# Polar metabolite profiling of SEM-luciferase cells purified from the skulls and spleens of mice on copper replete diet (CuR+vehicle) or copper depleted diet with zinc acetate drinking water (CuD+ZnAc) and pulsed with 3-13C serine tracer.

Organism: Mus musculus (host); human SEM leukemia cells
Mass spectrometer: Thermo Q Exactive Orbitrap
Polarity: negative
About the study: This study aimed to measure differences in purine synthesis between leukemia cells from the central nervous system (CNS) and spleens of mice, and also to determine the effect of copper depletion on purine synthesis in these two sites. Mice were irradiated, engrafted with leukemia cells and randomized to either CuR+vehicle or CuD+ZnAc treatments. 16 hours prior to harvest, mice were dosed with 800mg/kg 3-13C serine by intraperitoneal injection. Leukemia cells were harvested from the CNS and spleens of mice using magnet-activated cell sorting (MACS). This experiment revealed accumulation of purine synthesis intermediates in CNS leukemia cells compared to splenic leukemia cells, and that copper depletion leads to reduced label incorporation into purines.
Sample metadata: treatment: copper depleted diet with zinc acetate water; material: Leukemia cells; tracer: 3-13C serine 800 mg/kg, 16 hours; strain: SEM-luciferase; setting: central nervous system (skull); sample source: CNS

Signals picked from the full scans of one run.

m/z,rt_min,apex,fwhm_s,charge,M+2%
259.010,13.94,2.3e5,18,-,-
153.991,13.94,1.4e5,50,-,-
126.056,13.96,1.3e5,56,-,-
317.016,13.96,1.1e5,20,-,-
220.147,13.96,8.6e4,23,-,-
117.020,13.98,1.3e6,32,-,-
112.988,13.98,6.7e5,68,-,-
285.026,13.98,2.8e5,21,-,-
125.900,13.98,2.5e5,12,-,-
563.950,13.98,1.1e5,25,-,-
333.047,14.00,4.1e5,23,1,-
531.977,14.00,2.6e5,22,1,-
396.997,14.00,1.4e5,25,-,-
197.980,14.04,2.9e5,33,-,-
319.014,14.04,2.5e5,28,-,-
82.961,14.04,9.1e4,107,-,-
215.003,14.06,2.6e5,166,-,-
349.032,14.06,1.9e5,19,-,-
349.043,14.08,1.4e5,18,-,-
335.009,14.08,1.1e5,18,-,-
301.021,14.10,9.0e4,27,-,-
562.973,14.14,1.4e5,27,-,-
214.000,14.16,3.3e6,176,-,-
125.900,14.16,1.9e5,26,-,-
166.999,14.16,1.3e5,57,-,-
154.004,14.16,1.2e5,28,-,-
431.048,14.21,1.9e5,25,-,-
541.069,14.21,1.4e5,18,-,-
442.933,14.23,5.1e5,20,1,-
156.078,14.31,8.6e4,13,-,-
505.979,14.33,1.3e5,15,-,-
106.041,14.33,1.1e5,8,-,-
173.105,14.35,2.8e6,22,1,-
131.083,14.35,5.5e5,23,-,-
138.094,14.35,3.6e5,22,-,-
274.951,14.35,1.5e5,74,-,-
182.110,14.35,1.0e5,19,-,-
252.486,14.35,1.0e5,13,-,-
175.017,14.37,1.7e5,35,-,-
153.991,14.37,1.3e5,47,-,-
